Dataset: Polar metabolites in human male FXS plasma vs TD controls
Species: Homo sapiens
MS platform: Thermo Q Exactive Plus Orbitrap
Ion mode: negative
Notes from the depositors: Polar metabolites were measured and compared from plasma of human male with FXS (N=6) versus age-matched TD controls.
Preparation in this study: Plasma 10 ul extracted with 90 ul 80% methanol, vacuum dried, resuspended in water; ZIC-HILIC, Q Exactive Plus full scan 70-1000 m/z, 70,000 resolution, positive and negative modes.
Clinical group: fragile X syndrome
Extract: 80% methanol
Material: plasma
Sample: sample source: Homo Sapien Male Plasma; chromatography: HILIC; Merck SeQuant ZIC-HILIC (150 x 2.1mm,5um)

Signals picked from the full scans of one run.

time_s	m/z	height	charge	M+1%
143	235.117	1.1e6	2	22
143	237.124	1.3e6	1	16
143	285.126	1.0e6	1	14
144	129.055	3.0e7	1	6
144	182.045	5.1e6	1	10
144	83.024	4.9e6	-	-
144	109.039	3.7e6	-	-
144	253.108	3.0e6	2	26
144	131.035	1.8e6	-	-
144	263.628	1.5e6	2	26
145	507.224	2.9e6	1	27
146	267.124	2.9e6	1	15
146	115.075	1.3e6	-	-
147	203.001	4.1e6	1	7
147	539.250	1.1e6	1	33
149	134.046	5.2e6	-	-
150	116.906	1.5e7	1	1
150	172.990	1.5e7	1	6
150	120.900	4.9e6	-	-
150	160.896	3.8e6	1	2
150	164.890	1.3e6	-	-
150	135.044	8.9e5	-	-
154	94.979	8.7e6	-	-
154	134.046	5.2e6	-	-
156	131.035	1.8e6	-	-
160	172.957	3.5e6	-	-
160	136.050	1.1e6	-	-
161	106.040	1.7e7	-	-
161	131.035	2.2e6	1	6
161	89.023	1.4e6	-	-
164	91.021	3.7e6	-	-
164	136.050	9.8e5	-	-
169	94.979	8.9e6	-	-
169	115.039	1.8e6	1	6
169	166.053	1.2e6	-	-
170	188.986	1.4e7	1	6
170	109.039	3.2e6	-	-
170	82.028	1.7e6	-	-
171	136.050	8.9e5	-	-
179	94.979	9.1e6	-	-
179	134.046	4.6e6	-	-
182	178.050	5.6e6	-	-
182	263.104	4.1e6	1	14
184	131.035	1.3e6	-	-
187	135.011	1.7e6	1	9
192	106.040	1.4e7	-	-
192	126.935	5.1e6	1	3
192	109.039	3.1e6	-	-
192	82.945	2.1e6	-	-
192	131.035	1.4e6	-	-
192	84.942	1.4e6	-	-
193	117.054	1.4e6	-	-
194	172.957	2.8e6	-	-
196	188.002	1.4e6	-	-
197	182.012	1.6e6	1	6
202	131.035	1.8e6	-	-
203	151.050	1.6e6	1	9
206	94.979	8.9e6	-	-
207	83.024	3.8e6	-	-
207	109.039	2.8e6	-	-
207	195.102	1.1e6	-	-
207	136.050	9.0e5	-	-
209	134.046	4.6e6	-	-
209	172.957	3.0e6	-	-
212	106.040	1.1e7	-	-
212	94.979	9.2e6	-	-
213	239.092	1.2e7	1	12
216	227.997	1.5e6	1	7
220	109.039	2.2e6	-	-
222	94.979	8.9e6	-	-
222	89.023	1.3e6	-	-
222	177.022	1.1e6	1	9
225	131.035	1.1e6	-	-
228	381.029	2.3e6	1	19
229	212.002	4.3e7	1	9
233	106.040	1.2e7	-	-
233	204.066	1.7e6	1	11
236	134.046	4.1e6	-	-
242	94.979	1.0e7	-	-
242	134.046	4.4e6	-	-
243	105.045	1.3e6	-	-
248	103.039	5.2e6	1	5
248	172.957	4.7e6	-	-
251	106.040	1.7e7	-	-
251	83.024	3.7e6	1	3
251	109.039	3.3e6	-	-
251	131.035	2.2e6	1	6
251	92.024	1.4e6	-	-
251	90.008	1.2e6	-	-
251	136.051	1.2e6	-	-
251	122.035	1.2e6	-	-
255	87.007	2.5e6	1	4
259	110.974	1.0e6	-	-
261	94.979	1.1e7	-	-
261	172.957	5.1e6	-	-
265	232.924	1.2e6	-	-
268	218.103	1.6e6	1	9
269	134.046	4.3e6	-	-
272	94.979	1.2e7	-	-
272	105.045	1.3e6	-	-
274	128.034	9.7e5	-	-
275	82.953	1.2e6	-	-
278	171.077	9.9e5	-	-
279	112.050	1.2e7	1	4
281	240.979	3.0e6	1	7
281	166.053	1.5e6	-	-
281	93.008	8.9e5	-	-
284	181.050	2.6e6	1	10
286	94.979	1.4e7	-	-
288	134.046	4.7e6	-	-
288	111.019	1.7e6	-	-
288	243.062	1.7e6	1	11
289	164.071	1.4e7	1	10
294	103.039	1.6e6	-	-
294	148.051	1.3e6	-	-
294	338.037	1.1e6	1	13
295	172.957	5.7e6	-	-
298	89.023	4.5e6	-	-
299	283.069	1.5e6	1	10
301	105.045	9.9e5	-	-
305	232.924	1.7e6	-	-
305	160.061	1.0e6	-	-
305	173.957	8.4e5	1	16
306	89.023	8.8e7	1	3
306	172.957	7.7e6	-	-
306	154.946	3.5e6	-	-
306	135.030	2.1e6	1	7
308	106.040	2.1e7	1	6
308	107.035	1.2e7	1	4
308	83.024	5.6e6	1	4
308	132.056	5.5e6	-	-
308	109.039	4.7e6	1	6
308	145.051	4.6e6	1	7
308	131.035	2.6e6	1	5
308	82.028	2.6e6	-	-
308	121.051	2.2e6	-	-
308	148.051	2.1e6	-	-
308	157.051	2.0e6	1	7
308	118.040	2.0e6	-	-
308	92.024	1.7e6	-	-
308	122.035	1.6e6	-	-
308	136.051	1.5e6	-	-
308	163.062	1.5e6	-	-
308	105.045	1.5e6	-	-
308	159.067	1.4e6	-	-
308	186.078	1.4e6	1	10
308	150.066	1.3e6	-	-
308	124.050	1.3e6	-	-
308	82.040	1.2e6	-	-
308	123.055	1.2e6	-	-
308	175.062	9.6e5	-	-
308	108.019	9.6e5	-	-
308	110.035	8.9e5	-	-
308	198.078	8.7e5	-	-
309	94.979	1.5e7	-	-
309	130.086	2.2e6	-	-
309	187.041	1.7e6	1	8
311	89.023	9.7e7	1	3
312	82.028	1.8e6	-	-
312	124.050	9.9e5	-	-
312	81.044	9.7e5	-	-
315	131.090	1.3e6	-	-
318	89.023	6.1e7	-	-
319	146.965	2.0e6	-	-
321	130.086	2.2e7	-	-
321	131.035	1.3e6	-	-
322	94.979	1.4e7	-	-
322	109.039	2.6e6	-	-
326	89.023	2.1e7	-	-
329	152.028	2.3e6	-	-
329	214.021	1.2e6	-	-
331	94.979	1.5e7	-	-
331	134.046	4.4e6	-	-
331	131.035	8.8e5	-	-
333	151.006	1.0e6	-	-
335	134.046	4.5e6	-	-
335	119.034	9.1e5	-	-
336	128.034	1.6e7	1	6
336	126.904	1.0e6	-	-
336	131.035	8.6e5	-	-
338	149.044	1.2e6	-	-
339	151.025	9.0e7	1	5
339	303.060	4.0e6	1	10
339	152.022	1.4e6	1	6
342	109.039	2.3e6	-	-
342	91.029	1.5e6	-	-
342	131.035	1.4e6	-	-
342	130.040	9.4e5	-	-
346	172.957	5.0e6	-	-
346	154.946	2.3e6	-	-
348	148.043	2.3e6	-	-
349	203.082	8.7e6	1	12
349	76.969	5.3e6	-	-
349	139.006	8.3e5	-	-
350	132.056	3.9e6	-	-
350	109.039	2.8e6	1	5
350	131.035	2.1e6	1	7
350	91.029	1.9e6	-	-
350	118.040	1.9e6	1	7
350	121.051	1.8e6	-	-
350	134.035	1.6e6	-	-
350	130.040	1.4e6	-	-
350	144.029	1.3e6	1	5
350	105.045	1.3e6	-	-
350	133.051	1.2e6	-	-
350	82.028	1.1e6	-	-
350	92.024	1.1e6	-	-
350	175.062	8.3e5	-	-
352	90.008	9.3e5	-	-
355	94.979	2.1e7	-	-
355	133.013	8.8e5	-	-
356	146.045	2.1e6	1	6
356	91.029	1.1e6	-	-
358	124.990	7.3e6	1	2
358	76.969	5.8e6	-	-
358	131.035	8.5e5	-	-
359	134.046	4.9e6	-	-
359	189.040	4.4e6	1	8
360	256.091	1.6e6	-	-
362	211.097	1.0e6	-	-
363	132.056	3.0e6	-	-
363	109.039	2.2e6	-	-
363	133.051	9.4e5	-	-
364	255.087	1.2e7	-	-
365	131.035	1.7e6	-	-
365	128.034	1.1e6	-	-
366	166.053	1.4e6	-	-
366	125.023	8.4e5	-	-
369	94.979	2.1e7	-	-
369	76.969	5.7e6	-	-
369	155.045	1.7e6	1	7
369	101.023	1.6e6	1	4
369	128.034	1.1e6	-	-
369	75.007	8.4e5	-	-
371	163.060	3.0e7	1	7
371	223.028	2.4e6	1	4
371	327.130	1.7e6	1	14
371	311.169	9.6e5	1	18
371	325.184	8.5e5	1	21
373	243.062	6.0e6	1	10
376	172.957	1.1e7	-	-
376	76.969	5.9e6	-	-
376	146.081	1.4e6	1	9
376	96.976	8.3e5	-	-
379	94.979	2.2e7	-	-
381	151.025	3.8e6	1	6
381	129.018	1.2e6	1	8
382	132.056	1.9e6	-	-
382	117.074	1.2e6	-	-
388	116.070	3.2e7	1	6
388	94.979	2.2e7	-	-
388	132.056	2.6e6	-	-
388	109.039	2.5e6	1	7
388	131.035	1.3e6	-	-
388	91.029	1.3e6	-	-
388	133.051	9.1e5	-	-
391	310.902	8.4e5	-	-
393	134.046	5.1e6	-	-
393	232.924	3.4e6	-	-
396	107.035	6.0e6	-	-
396	109.039	2.5e6	1	7
396	145.051	2.4e6	1	8
396	83.024	2.0e6	-	-
396	91.029	1.5e6	-	-
396	131.035	1.4e6	1	6
396	118.040	1.1e6	-	-
396	121.051	1.1e6	-	-
396	122.035	1.0e6	-	-
396	157.051	1.0e6	-	-
396	171.067	1.0e6	-	-
396	130.040	9.8e5	-	-
396	120.056	9.7e5	-	-
396	134.035	9.5e5	-	-
396	105.045	8.7e5	-	-
401	94.979	2.5e7	-	-
401	134.046	4.8e6	-	-
401	133.013	1.3e6	-	-
401	96.976	8.7e5	-	-
403	114.055	1.7e7	1	6
403	155.001	1.1e6	-	-
405	179.055	3.8e6	1	7
405	105.018	1.6e6	-	-
406	180.066	1.5e7	1	9
406	149.044	2.1e6	1	6
406	192.087	1.7e6	1	11
406	168.077	1.2e6	1	7
406	354.032	2.7e6	1	14
406	383.123	8.8e5	1	20
408	128.034	9.8e5	-	-
408	91.029	9.5e5	-	-
408	118.040	9.3e5	-	-
409	151.060	8.7e5	-	-
413	94.979	2.5e7	-	-
413	76.969	7.1e6	-	-
413	95.979	1.4e6	-	-
413	174.954	1.0e6	-	-
415	172.957	1.4e7	-	-
415	132.056	1.6e6	-	-
415	96.976	9.6e5	-	-
415	91.029	9.6e5	-	-
416	292.892	1.3e6	-	-
418	154.946	6.0e6	-	-
418	173.957	1.5e6	-	-
419	134.046	4.9e6	-	-
419	128.034	1.0e6	-	-
421	132.029	1.6e6	1	5
421	111.019	1.5e6	-	-
422	133.013	1.3e6	-	-
422	83.024	1.2e6	-	-
423	76.969	6.9e6	-	-
423	262.014	1.2e6	1	5
425	94.979	2.5e7	-	-
425	75.007	9.7e5	-	-
426	135.029	2.2e7	1	4
428	287.052	2.9e6	1	11
428	111.019	2.3e6	1	5
428	96.976	8.6e5	-	-
429	133.013	1.4e6	1	7
430	335.050	1.9e7	1	10
430	80.915	2.1e6	-	-
430	116.070	1.0e6	-	-
432	168.017	1.2e6	-	-
433	94.979	2.4e7	-	-
435	357.031	9.6e5	1	15
436	80.915	5.5e6	-	-
439	168.835	3.1e6	-	-
439	132.056	1.8e6	-	-
439	252.884	1.4e6	-	-
439	254.882	1.4e6	-	-
440	80.915	6.6e6	-	-
440	214.783	1.3e6	-	-
440	216.780	1.1e6	1	6
440	246.947	1.0e6	-	-
442	149.044	2.0e6	-	-
442	75.007	1.1e6	-	-
442	96.968	1.0e6	-	-
443	167.020	8.2e7	1	6
443	135.029	2.1e7	1	5
443	170.832	5.6e6	-	-
443	248.945	1.0e6	1	6
445	132.056	2.6e6	-	-
445	131.035	1.3e6	-	-
445	91.029	9.8e5	-	-
445	133.051	9.2e5	-	-
446	92.927	1.4e6	-	-
448	208.934	1.2e7	-	-
448	210.931	5.1e6	-	-
448	209.934	1.4e6	-	-
449	165.040	1.4e6	-	-
449	312.908	1.4e6	1	25
449	276.932	9.3e5	-	-
450	130.888	5.0e6	1	12
450	131.035	1.7e6	-	-
450	94.924	1.4e6	-	-
451	258.921	1.4e6	-	-
452	232.924	4.9e6	-	-
452	128.891	4.4e6	1	12
452	286.912	4.1e6	-	-
452	285.046	2.8e6	1	4
452	96.968	2.1e6	-	-
452	92.927	2.0e6	-	-
452	288.909	1.7e6	-	-
452	330.919	1.5e6	1	23
452	406.902	1.3e6	1	21
453	217.048	1.7e7	1	7
453	181.071	3.5e6	1	7
455	106.040	1.0e7	-	-
455	132.056	2.8e6	1	7
455	128.034	2.6e6	-	-
455	117.018	2.0e6	1	7
455	83.024	1.7e6	-	-
455	121.051	1.2e6	-	-
455	148.051	1.2e6	-	-
455	133.013	1.2e6	-	-
455	122.035	1.1e6	-	-
455	134.035	1.1e6	-	-
455	133.051	1.1e6	-	-
455	157.051	1.1e6	-	-
455	130.040	1.0e6	-	-
455	163.061	1.0e6	-	-
455	129.018	1.0e6	1	9
455	92.024	9.4e5	-	-
455	136.050	9.4e5	-	-
455	91.029	9.0e5	-	-
455	290.088	9.1e5	1	15
456	160.841	1.0e6	-	-
456	162.838	1.0e6	-	-
458	134.046	5.4e6	-	-
458	197.807	1.4e6	-	-
458	195.810	1.1e6	-	-
460	170.832	7.3e6	1	5
460	113.023	1.8e6	-	-
462	168.835	4.8e6	-	-
462	174.828	1.7e6	-	-
462	154.061	1.2e6	-	-
462	118.050	9.7e5	-	-
463	215.032	3.9e7	1	7
463	94.979	2.3e7	-	-
463	293.010	1.1e6	1	6
466	132.056	1.6e6	-	-
